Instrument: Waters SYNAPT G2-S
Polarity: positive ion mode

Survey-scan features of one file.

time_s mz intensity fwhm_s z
72 721.505 6.6e5 14 -
72 663.451 6.3e5 14 1
72 701.407 2.3e5 17 1
72 723.510 6.3e4 17 -
72 608.392 2.5e4 14 -
76 430.243 1.5e5 17 -
76 399.244 4.2e4 21 -
76 285.221 3.0e4 12 -
76 267.210 1.2e4 12 -
81 385.273 1.2e5 14 -
81 133.086 5.6e4 22 -
81 119.086 4.1e4 26 -
81 283.175 3.3e4 22 -
81 329.208 3.3e4 14 -
81 177.112 3.0e4 22 -
81 485.356 2.5e4 22 -
81 442.364 1.8e4 14 -
81 520.331 1.7e4 22 -
81 476.303 1.6e4 12 -
84 444.382 4.4e4 12 -
84 607.380 4.2e4 26 -
84 533.364 4.1e4 12 -
84 783.491 2.3e4 12 -
84 337.273 1.4e4 17 -
84 441.129 1.0e4 16 -
89 769.468 1.5e5 12 1
89 282.279 2.4e4 35 -
89 523.305 1.7e4 17 -
89 479.279 1.2e4 16 -
93 360.362 2.5e4 17 -
93 609.360 2.1e4 16 -
97 304.299 1.2e5 16 1
97 332.331 9.2e4 21 1
97 347.221 8.8e4 25 -
97 284.331 8.6e4 16 -
97 575.501 3.6e4 30 -
97 343.193 1.2e4 21 -
102 806.567 5.3e6 14 -
102 844.523 1.0e6 18 -
102 842.506 5.5e4 30 1
